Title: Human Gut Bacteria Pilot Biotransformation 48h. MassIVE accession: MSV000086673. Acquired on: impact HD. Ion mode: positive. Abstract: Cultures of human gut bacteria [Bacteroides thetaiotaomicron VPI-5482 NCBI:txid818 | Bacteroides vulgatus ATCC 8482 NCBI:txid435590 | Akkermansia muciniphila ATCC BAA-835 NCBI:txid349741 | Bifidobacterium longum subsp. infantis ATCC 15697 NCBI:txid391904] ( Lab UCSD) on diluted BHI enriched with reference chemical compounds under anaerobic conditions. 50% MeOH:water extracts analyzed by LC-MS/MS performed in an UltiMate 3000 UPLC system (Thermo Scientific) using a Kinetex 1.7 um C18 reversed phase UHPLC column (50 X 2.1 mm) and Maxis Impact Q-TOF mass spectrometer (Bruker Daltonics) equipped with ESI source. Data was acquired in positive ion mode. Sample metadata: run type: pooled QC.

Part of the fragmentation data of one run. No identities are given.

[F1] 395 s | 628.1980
mz  RA [%]
91.058  7
167.057  16
223.064  52
224.067  12
225.044  28
227.041  8
281.051  11
284.814  5
285.013  33
286.013  13
287.005  6
297.083  10
299.061  58
300.064  12
303.018  13
339.139  5
355.070  100
356.068  29
357.071  27
358.071  6
359.028  34
360.024  13
371.100  22
372.101  5
373.089  7
383.166  7
425.116  5
429.083  6
431.089  5
625.034  10

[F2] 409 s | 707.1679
mz  RA [%]
107.967  4
149.047  5
167.053  3
223.065  5
224.067  3
225.065  8
286.009  3
287.003  4
299.065  8
300.062  6
336.120  3
341.034  4
355.070  8
356.078  7
357.066  10
358.064  3
359.027  3
359.068  4
360.037  5
362.033  5
369.791  3
371.100  5
372.097  5
373.092  4
374.089  5
431.094  3
495.258  4
705.392  3
707.169  100

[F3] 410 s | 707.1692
mz  RA [%]
73.047  2
167.058  2
223.065  5
224.067  4
225.048  3
225.063  4
226.044  3
227.052  2
284.816  2
285.009  3
286.012  3
287.007  2
297.086  2
299.065  5
300.062  4
301.062  6
303.058  2
343.013  2
355.068  9
356.069  6
357.069  13
358.074  3
359.027  10
360.029  6
361.025  6
362.030  2
371.104  2
373.099  5
374.105  3
375.084  2
429.084  2
430.094  3
431.090  5
447.114  2
551.326  2
707.168  100

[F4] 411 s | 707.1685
mz  RA [%]
73.048  1
91.059  2
149.041  1
167.056  4
223.064  8
224.063  3
225.045  6
227.042  2
285.013  3
286.009  3
287.005  4
299.064  10
300.061  3
301.061  7
302.058  2
304.022  1
343.016  2
355.068  9
356.068  6
357.065  12
358.069  2
359.027  7
359.069  3
360.028  7
361.025  6
362.031  2
371.099  4
372.101  3
373.099  3
375.080  3
430.082  2
431.087  3
447.121  1
607.389  1
705.374  2
707.169  100

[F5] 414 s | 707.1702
mz  RA [%]
84.080  4
167.056  7
184.887  5
223.063  7
225.054  4
269.866  4
285.017  7
286.012  4
287.008  5
299.060  15
300.065  4
301.058  6
355.072  11
356.070  10
357.068  22
358.064  5
359.030  8
369.802  4
371.110  5
551.323  7
607.390  5
705.385  6
707.169  100

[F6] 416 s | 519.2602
mz  RA [%]
132.994  2
184.886  2
238.892  3
350.952  2
517.329  3
517.371  7
519.259  100

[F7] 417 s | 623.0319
mz  RA [%]
289.942  6
331.954  8
351.963  7
353.956  5
393.970  16
413.975  8
415.973  7
455.987  14
475.995  15
477.991  29
540.005  80
541.004  11
558.015  27
559.017  5
623.031  100

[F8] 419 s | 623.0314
mz  RA [%]
289.943  5
291.938  6
331.953  11
333.950  4
351.961  8
393.971  18
413.977  13
415.975  12
455.987  15
457.986  5
475.994  19
477.991  31
478.990  4
540.006  90
541.009  11
558.018  32
623.032  100

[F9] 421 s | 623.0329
mz  RA [%]
289.942  6
291.939  6
331.954  9
333.949  4
351.960  7
353.958  5
393.972  17
413.978  12
415.971  15
455.987  16
475.993  20
477.989  35
540.005  91
541.007  10
558.016  34
623.031  100

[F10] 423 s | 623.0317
mz  RA [%]
289.943  5
290.925  4
329.960  4
331.954  11
351.964  7
353.955  4
393.970  15
413.977  14
415.972  13
455.988  15
457.988  5
475.995  21
477.988  31
478.986  4
540.005  84
541.012  8
558.016  35
559.020  4
623.032  100

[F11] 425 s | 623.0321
mz  RA [%]
289.941  4
331.959  6
351.959  7
393.970  16
395.968  5
413.976  10
415.973  9
455.987  13
457.981  6
475.995  17
477.989  33
540.005  79
541.007  14
558.015  32
559.021  4
623.031  100

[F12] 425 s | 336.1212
mz  RA [%]
97.101  5
111.081  5
124.089  5
184.893  12
196.994  7
277.149  6
334.173  5
336.122  100

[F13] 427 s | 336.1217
mz  RA [%]
83.088  7
107.969  6
121.102  6
277.140  6
308.092  11
336.121  100

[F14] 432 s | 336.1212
mz  RA [%]
184.890  11
254.147  6
277.143  7
293.093  5
308.091  11
336.121  100

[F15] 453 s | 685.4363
mz  RA [%]
647.362  1
685.437  100

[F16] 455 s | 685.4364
mz  RA [%]
685.437  100
685.575  1

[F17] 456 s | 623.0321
mz  RA [%]
107.968  7
176.069  4
184.888  4
196.992  7
197.082  4
311.945  4
331.952  6
333.955  6
351.962  8
393.969  20
411.971  4
413.976  16
414.977  5
415.972  10
455.986  15
457.987  4
475.996  8
477.987  29
495.983  5
540.006  76
541.012  7
558.018  32
559.024  6
621.433  5
621.529  4
623.033  100

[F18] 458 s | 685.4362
mz  RA [%]
647.363  1
685.436  100

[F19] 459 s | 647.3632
mz  RA [%]
104.994  4
107.967  4
176.065  5
184.889  5
228.001  3
295.166  3
311.145  3
559.504  4
560.522  7
645.341  3
645.497  4
647.364  100

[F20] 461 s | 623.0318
mz  RA [%]
107.968  11
176.067  9
195.108  5
196.996  8
247.954  5
274.933  4
291.938  4
331.953  8
333.954  6
349.962  4
351.956  7
353.951  4
393.972  19
413.974  9
415.973  10
455.986  16
475.992  7
477.988  23
495.994  5
540.005  82
541.005  9
558.017  28
559.016  4
619.438  4
621.429  9
623.032  100

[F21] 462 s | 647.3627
mz  RA [%]
64.978  1
107.967  3
162.050  2
196.991  1
197.080  1
267.126  1
301.057  1
608.418  4
609.429  1
645.331  1
645.362  2
645.466  2
647.363  100

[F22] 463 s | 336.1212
mz  RA [%]
162.049  4
308.086  7
336.120  100

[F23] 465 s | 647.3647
mz  RA [%]
107.967  7
123.044  4
176.071  4
184.891  3
336.120  3
339.140  3
608.429  12
609.429  5
644.531  3
645.341  4
645.563  4
647.363  100

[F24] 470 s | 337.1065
mz  RA [%]
107.968  100
197.080  64

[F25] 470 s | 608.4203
mz  RA [%]
104.992  3
107.968  2
166.059  2
176.066  5
179.069  2
184.888  2
261.145  2
319.222  2
355.927  2
520.261  2
605.420  4
608.421  100

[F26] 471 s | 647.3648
mz  RA [%]
107.967  7
176.066  6
196.996  12
209.082  5
211.098  6
337.109  6
559.515  5
608.422  99
609.426  30
645.552  10
647.363  100

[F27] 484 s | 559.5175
mz  RA [%]
123.042  7
179.064  6
196.993  6
285.128  6
295.154  12
407.240  5
519.254  5
557.473  6
559.516  100

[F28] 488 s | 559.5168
mz  RA [%]
107.967  12
184.890  8
195.099  8
209.082  8
211.093  7
237.110  7
251.131  6
295.150  6
519.257  14
557.437  6
559.519  100

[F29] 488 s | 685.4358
mz  RA [%]
685.436  100

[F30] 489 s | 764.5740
mz  RA [%]
102.091  4
102.128  97
103.130  6
663.441  3
664.455  3
685.436  100
686.441  23
687.438  4
761.426  6
762.430  3
